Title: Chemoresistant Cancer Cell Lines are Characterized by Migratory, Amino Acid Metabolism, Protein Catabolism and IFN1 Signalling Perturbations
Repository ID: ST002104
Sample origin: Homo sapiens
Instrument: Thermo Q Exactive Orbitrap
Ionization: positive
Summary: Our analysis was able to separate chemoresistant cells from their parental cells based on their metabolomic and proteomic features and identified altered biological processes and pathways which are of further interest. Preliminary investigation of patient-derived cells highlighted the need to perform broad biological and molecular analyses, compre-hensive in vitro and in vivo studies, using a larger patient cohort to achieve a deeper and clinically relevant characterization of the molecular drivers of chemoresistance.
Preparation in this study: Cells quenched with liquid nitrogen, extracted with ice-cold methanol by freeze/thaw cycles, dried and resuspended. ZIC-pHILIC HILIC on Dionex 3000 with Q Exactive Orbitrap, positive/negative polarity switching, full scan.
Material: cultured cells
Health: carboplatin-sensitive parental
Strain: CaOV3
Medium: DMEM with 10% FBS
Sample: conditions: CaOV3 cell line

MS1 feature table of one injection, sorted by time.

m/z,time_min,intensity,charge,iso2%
910.5784,3.04,1.3e6,1,-
400.2444,3.04,1.2e6,-,-
738.5263,3.04,1.2e6,1,-
553.4476,3.04,1.1e6,-,-
521.3591,3.04,1.1e6,-,-
904.5905,3.05,5.0e6,1,-
790.5561,3.05,3.7e6,1,-
880.5898,3.05,2.7e6,1,-
588.4844,3.05,2.7e6,1,-
762.5263,3.05,2.4e6,1,-
1006.6602,3.05,2.1e6,1,43
930.6048,3.05,1.8e6,-,-
876.5617,3.05,1.3e6,1,-
949.5859,3.05,1.2e6,-,-
843.5899,3.05,1.2e6,-,-
844.5959,3.05,1.1e6,-,-
416.2681,3.05,1.1e6,-,-
990.6667,3.07,4.3e6,1,28
902.5745,3.07,4.2e6,1,-
906.6048,3.07,3.8e6,1,27
878.5747,3.07,3.2e6,1,-
928.5910,3.07,2.4e6,1,-
852.5583,3.07,2.2e6,1,-
566.3031,3.07,1.8e6,-,-
414.3581,3.07,1.2e6,-,-
674.4617,3.08,6.8e6,1,-
801.5530,3.08,6.1e6,1,22
440.2682,3.08,1.5e6,-,-
132.7583,3.08,1.3e6,-,-
900.5593,3.08,1.2e6,-,-
460.2939,3.08,1.2e6,-,-
913.5970,3.08,1.1e6,-,-
1210.8150,3.10,4.0e6,1,37
401.3257,3.10,3.5e6,1,-
708.5104,3.10,3.2e6,1,-
436.3427,3.10,2.7e6,-,-
950.6326,3.10,1.5e6,1,-
429.3728,3.11,6.1e6,1,-
418.3531,3.11,4.4e6,1,-
1152.7898,3.11,1.6e6,1,-
504.3603,3.11,1.4e6,-,-
333.2789,3.11,1.3e6,-,-
624.4168,3.11,1.1e6,-,-
612.5552,3.11,1.1e6,-,-
324.8259,3.11,1.0e6,-,-
618.3130,3.13,5.7e6,1,44
419.3159,3.13,3.9e6,1,-
536.1654,3.13,3.3e6,1,-
839.3382,3.13,2.8e6,-,-
352.2927,3.13,1.9e6,-,-
503.3209,3.13,1.6e6,-,-
774.5443,3.13,1.4e6,-,-
770.6714,3.13,1.4e6,-,-
930.2716,3.13,1.2e6,-,-
615.5754,3.13,1.2e6,-,-
370.3033,3.14,6.9e6,1,-
586.5401,3.14,4.6e6,1,-
798.5884,3.14,3.4e6,1,-
603.4652,3.14,2.3e6,-,-
684.2016,3.14,1.7e6,-,-
707.5999,3.14,1.6e6,-,-
558.5086,3.14,1.6e6,-,-
170.1184,3.14,1.5e6,-,-
362.2691,3.14,1.1e6,-,-
932.2709,3.14,9.9e5,-,-
804.5513,3.16,3.8e6,-,-
841.3377,3.16,2.5e6,-,-
87.1751,3.16,1.4e6,-,-
610.5404,3.16,1.4e6,-,-
366.3728,3.16,1.2e6,-,-
647.4584,3.17,4.3e6,1,-
750.5436,3.17,4.0e6,1,-
379.2379,3.17,3.7e6,1,-
420.2594,3.17,3.2e6,-,-
830.5679,3.17,2.7e6,-,-
487.3349,3.17,1.5e6,-,-
766.5272,3.17,1.4e6,-,-
121.0285,3.17,1.3e6,-,-
728.6188,3.17,1.1e6,-,-
775.5494,3.17,1.1e6,-,-
392.3147,3.17,9.4e5,-,-
502.3164,3.19,4.0e6,-,-
190.0501,3.19,1.7e6,-,-
463.3789,3.19,1.5e6,-,-
89.8424,3.19,1.3e6,-,-
714.6720,3.19,1.3e6,-,-
86.9512,3.19,1.2e6,-,-
87.2866,3.19,1.0e6,-,-
754.5360,3.20,6.0e6,1,-
744.5480,3.20,5.4e6,1,-
776.5760,3.20,4.1e6,-,-
791.5756,3.20,2.0e6,-,-
724.5270,3.20,2.0e6,1,-
532.3855,3.20,2.0e6,-,-
87.5111,3.20,1.9e6,-,-
530.4791,3.20,1.7e6,-,-
860.6137,3.20,1.7e6,-,-
644.4943,3.20,1.3e6,-,-
1080.8994,3.20,1.3e6,-,-
89.6184,3.20,1.2e6,-,-
92.0582,3.20,9.4e5,-,-
355.3683,3.22,4.9e6,-,-
818.6041,3.22,3.8e6,-,-
748.5331,3.22,2.5e6,-,-
421.3174,3.22,1.9e6,-,-
620.4365,3.22,1.6e6,-,-
407.2790,3.22,1.5e6,-,-
424.3067,3.22,1.3e6,-,-
781.5559,3.23,5.3e6,-,-
381.2974,3.23,5.2e6,1,-
778.5347,3.23,3.3e6,-,-
837.6173,3.23,3.0e6,-,-
805.5566,3.23,1.8e6,-,-
512.4158,3.23,1.8e6,-,-
89.8426,3.23,1.5e6,-,-
740.6191,3.23,1.4e6,-,-
760.5104,3.23,1.4e6,-,-
842.3405,3.23,1.3e6,-,-
374.3270,3.23,1.2e6,-,-
722.5119,3.23,1.2e6,-,-
370.3272,3.23,1.2e6,-,-
226.1803,3.25,3.7e6,-,-
244.1908,3.25,2.7e6,-,-
209.1537,3.25,2.0e6,-,-
676.4875,3.25,1.9e6,-,-
468.3900,3.25,1.8e6,-,-
1052.8686,3.25,1.6e6,-,-
450.3796,3.26,3.8e6,1,-
675.6752,3.26,3.3e6,1,-
87.1760,3.26,2.9e6,-,-
576.4109,3.26,2.3e6,-,-
714.5501,3.26,2.3e6,-,-
556.4414,3.26,1.9e6,-,-
816.5855,3.26,1.8e6,-,-
679.5670,3.26,1.8e6,-,-
688.5257,3.26,1.8e6,-,-
356.3719,3.26,1.5e6,-,-
761.5134,3.26,1.4e6,-,-
735.5680,3.28,6.3e6,-,-
746.5646,3.28,5.9e6,1,-
702.5058,3.28,4.7e6,1,-
708.5443,3.28,3.2e6,-,-
766.5751,3.28,3.1e6,1,-
87.5113,3.28,2.5e6,-,-
360.3192,3.28,2.1e6,-,-
600.4681,3.28,1.5e6,-,-
717.6162,3.28,1.5e6,-,-
836.6136,3.29,6.3e6,-,-
838.6287,3.29,3.3e6,1,-
749.5428,3.29,1.2e6,-,-
90.2905,3.29,1.0e6,-,-
354.3366,3.31,5.4e6,1,-
355.2843,3.31,4.2e6,-,-
773.5852,3.31,2.8e6,-,-
662.5118,3.31,1.9e6,-,-
488.3598,3.31,1.6e6,-,-
768.5902,3.32,4.2e6,1,-
391.3245,3.32,3.4e6,-,-
299.2581,3.32,3.2e6,-,-
316.2847,3.32,2.8e6,-,-
334.3108,3.32,2.0e6,-,-
183.1369,3.32,1.0e6,-,-
359.3157,3.34,6.1e6,-,-
770.6101,3.34,5.5e6,-,-
702.5609,3.34,5.1e6,-,-
819.6080,3.34,2.1e6,-,-
87.2873,3.34,1.4e6,-,-
313.2741,3.35,2.5e6,-,-
341.3052,3.35,2.3e6,-,-
146.9745,3.35,1.4e6,-,-
444.3322,3.35,1.2e6,-,-
373.2947,3.37,4.5e6,-,-
409.1791,3.37,2.8e6,-,-
676.5423,3.37,2.6e6,-,-
352.3209,3.37,2.2e6,-,-
820.6185,3.37,1.8e6,1,-
729.5872,3.37,1.6e6,-,-
90.0665,3.37,1.2e6,-,-
98.3206,3.37,1.0e6,-,-
716.5564,3.38,6.2e6,-,-
87.4001,3.38,5.7e6,-,-
795.6091,3.38,4.1e6,-,-
747.6114,3.38,3.1e6,-,-
87.5112,3.38,2.7e6,-,-
269.2110,3.38,1.2e6,-,-
690.5435,3.40,3.4e6,-,-
742.5744,3.40,3.3e6,-,-
357.2999,3.40,2.8e6,-,-
167.0341,3.40,2.6e6,-,-
789.6136,3.41,5.7e6,-,-
769.5364,3.41,4.7e6,-,-
798.6011,3.41,2.1e6,-,-
720.5525,3.41,1.9e6,-,-
394.3156,3.41,1.5e6,-,-
715.5492,3.41,1.3e6,-,-
675.5435,3.43,6.7e6,-,-
286.2378,3.43,3.9e6,-,-
796.6182,3.43,3.9e6,-,-
717.5605,3.43,2.6e6,-,-
410.2955,3.43,2.1e6,-,-
370.3303,3.43,2.1e6,-,-
532.3845,3.43,1.4e6,-,-
184.0670,3.43,1.4e6,-,-
377.3455,3.44,4.0e6,-,-
375.3104,3.44,2.9e6,-,-
771.6083,3.44,2.8e6,-,-
743.5797,3.44,2.1e6,-,-
508.4361,3.44,1.9e6,-,-
87.3971,3.44,1.5e6,-,-
664.5227,3.44,1.4e6,-,-
760.6416,3.44,1.2e6,1,-
97.5696,3.44,1.1e6,-,-
422.3477,3.46,5.3e6,-,-
510.4522,3.46,5.1e6,1,-
393.3387,3.46,1.5e6,-,-
87.5115,3.47,2.8e6,-,-
359.1642,3.47,2.7e6,-,-
362.2900,3.47,2.2e6,-,-
476.3736,3.47,2.0e6,-,-
354.2693,3.47,1.3e6,-,-
615.5743,3.47,1.1e6,-,-
96.8268,3.49,1.5e6,-,-
814.6271,3.50,6.2e6,1,-
763.5937,3.50,4.6e6,-,-
480.4048,3.50,3.6e6,1,-
483.4241,3.50,3.2e6,-,-
720.5797,3.50,1.8e6,-,-
506.4207,3.50,1.8e6,-,-
392.3358,3.50,1.7e6,-,-
385.2948,3.50,1.5e6,-,-
631.5148,3.50,1.3e6,-,-
787.5269,3.50,1.1e6,-,-
149.1326,3.52,1.4e6,-,-
167.1432,3.52,1.2e6,-,-
801.6149,3.53,1.8e6,-,-
414.2848,3.53,9.6e5,-,-
747.6113,3.55,4.5e6,-,-
630.5110,3.55,3.2e6,-,-
441.3766,3.55,2.2e6,-,-
345.1852,3.55,2.1e6,-,-
347.2792,3.55,1.3e6,-,-
504.4061,3.55,1.2e6,-,-
185.1537,3.55,1.0e6,-,-
800.6156,3.56,2.0e6,-,-
797.6235,3.56,1.7e6,-,-
415.3619,3.56,1.3e6,-,-
281.8208,3.56,1.1e6,-,-
657.5457,3.58,2.8e6,-,-
692.5585,3.58,2.4e6,-,-
87.5115,3.58,2.2e6,-,-
247.2268,3.58,2.1e6,-,-
308.2434,3.58,1.7e6,-,-
436.3543,3.58,1.4e6,-,-
442.3382,3.59,1.7e6,-,-
478.3891,3.61,4.0e6,-,-
310.3105,3.61,2.7e6,-,-
369.0790,3.61,2.5e6,-,-
651.5399,3.61,2.5e6,-,-
384.2952,3.61,1.8e6,-,-
775.6020,3.61,1.8e6,-,-
92.0584,3.61,1.5e6,-,-
451.3591,3.61,1.4e6,-,-
87.1759,3.61,1.3e6,-,-
209.1538,3.61,1.1e6,-,-
389.1143,3.62,6.7e6,1,-
304.1579,3.62,3.1e6,-,-
91.7822,3.62,2.1e6,-,-
733.2582,3.62,2.0e6,-,-
276.1262,3.62,1.9e6,-,-
442.3886,3.62,1.8e6,-,-
158.0812,3.62,1.7e6,-,-
264.2535,3.62,1.6e6,-,-
546.3559,3.62,1.2e6,-,-
265.1800,3.62,1.1e6,-,-
712.5858,3.64,2.3e6,-,-
98.7708,3.64,1.9e6,-,-
288.2536,3.65,4.6e6,1,-
772.6205,3.65,3.8e6,-,-
524.3698,3.65,3.2e6,-,-
508.3764,3.65,2.3e6,-,-
91.0517,3.65,2.1e6,-,-
311.1640,3.65,1.2e6,-,-
440.3735,3.67,6.2e6,-,-
353.2664,3.67,5.0e6,-,-
87.4000,3.67,3.9e6,-,-
659.5455,3.67,3.6e6,-,-
426.2983,3.67,2.7e6,-,-
332.2072,3.67,1.4e6,-,-
587.5425,3.67,1.4e6,-,-
327.8475,3.67,1.1e6,-,-
570.3558,3.67,1.1e6,-,-
447.3106,3.68,2.6e6,-,-
360.3192,3.68,2.1e6,-,-
438.3581,3.68,1.9e6,-,-
710.3841,3.68,1.6e6,-,-
284.2221,3.68,1.6e6,-,-
818.6023,3.68,1.4e6,-,-
811.6704,3.68,1.3e6,-,-
481.4087,3.68,1.2e6,-,-
255.1591,3.70,4.1e6,-,-
217.1800,3.70,2.0e6,-,-
332.2875,3.70,1.8e6,-,-
331.2054,3.71,6.8e6,-,-
719.5785,3.71,4.8e6,-,-
239.1278,3.71,3.7e6,-,-
272.1316,3.71,2.7e6,-,-
572.4699,3.71,2.3e6,-,-
106.5885,3.71,1.9e6,-,-
146.9863,3.71,1.3e6,-,-
450.3564,3.73,4.7e6,-,-
163.0755,3.73,2.2e6,-,-
403.3503,3.73,1.8e6,-,-
427.3922,3.73,1.5e6,-,-
675.6751,3.74,2.2e6,-,-
326.2537,3.74,1.7e6,-,-
309.2272,3.74,1.7e6,-,-
103.2600,3.74,1.6e6,-,-
754.5369,3.74,1.4e6,-,-
544.3399,3.76,2.5e6,-,-
436.3543,3.76,1.7e6,-,-
615.5752,3.76,1.7e6,-,-
502.2919,3.76,1.3e6,-,-
562.4491,3.77,3.8e6,-,-
430.3793,3.77,3.1e6,-,-
158.0812,3.77,1.1e6,-,-
414.3578,3.79,5.4e6,1,-
151.0966,3.79,4.7e6,-,-
480.3099,3.79,2.5e6,-,-
403.3050,3.79,2.2e6,-,-
466.3289,3.79,2.1e6,-,-
773.5834,3.79,2.0e6,-,-
517.3318,3.79,2.0e6,-,-
341.3049,3.79,1.9e6,-,-
651.5361,3.79,1.8e6,-,-
121.9663,3.79,1.5e6,-,-
434.3387,3.80,4.9e6,1,-
85.0260,3.80,3.7e6,-,-
480.3453,3.80,3.4e6,-,-
315.1747,3.80,2.8e6,-,-
546.3559,3.80,1.7e6,-,-
146.9862,3.80,1.6e6,-,-
717.6160,3.80,1.6e6,-,-
145.1223,3.80,1.5e6,-,-
590.4811,3.80,1.4e6,-,-
87.3971,3.80,1.3e6,-,-
100.0846,3.80,1.3e6,-,-
291.1161,3.80,1.2e6,-,-
186.1126,3.82,3.9e6,-,-
453.8454,3.82,1.7e6,-,-
711.3803,3.82,1.5e6,-,-
307.1110,3.82,1.4e6,-,-
454.2951,3.82,1.1e6,-,-
288.2898,3.83,3.3e6,-,-
133.0859,3.83,1.5e6,-,-
702.5038,3.83,1.2e6,-,-
412.3423,3.85,5.0e6,1,-
91.0547,3.85,4.8e6,-,-
691.5362,3.85,2.3e6,-,-
283.8190,3.85,1.8e6,-,-
408.3244,3.85,1.7e6,-,-
370.3311,3.85,1.3e6,-,-
274.2016,3.85,1.3e6,-,-
189.0694,3.85,1.1e6,-,-
686.2311,3.86,5.0e6,-,-
114.0373,3.86,4.4e6,-,-
691.1858,3.86,2.0e6,-,-
251.1854,3.88,5.4e6,-,-
396.3110,3.88,3.8e6,1,-
85.0290,3.88,3.5e6,-,-
380.1635,3.88,2.9e6,-,-
163.1329,3.88,1.8e6,-,-
595.6409,3.88,1.4e6,-,-
787.6769,3.88,1.3e6,-,-
289.2553,3.88,9.4e5,-,-
211.0966,3.89,4.7e6,-,-
149.0598,3.89,3.5e6,-,-
194.8864,3.89,2.4e6,-,-
382.3001,3.89,1.2e6,-,-
520.3383,3.91,2.9e6,-,-
773.6260,3.91,1.8e6,-,-
744.6493,3.91,1.7e6,-,-
775.6016,3.91,1.4e6,-,-
373.0615,3.91,1.2e6,-,-
769.5959,3.91,1.1e6,-,-
216.1959,3.93,2.8e6,-,-
679.5670,3.93,2.2e6,-,-
675.6755,3.93,1.2e6,-,-
438.2975,3.93,1.2e6,-,-
1052.8688,3.94,2.3e6,-,-
422.3474,3.94,1.4e6,-,-
290.2692,3.96,5.5e6,-,-
358.2954,3.96,1.3e6,-,-
770.6019,3.97,3.8e6,-,-
530.4225,3.97,3.5e6,-,-
450.3229,3.97,1.7e6,-,-
541.4279,3.97,1.7e6,-,-
800.6138,3.97,1.6e6,-,-
841.3362,3.97,1.3e6,-,-
724.5264,3.99,1.5e6,-,-
708.5441,3.99,1.2e6,-,-
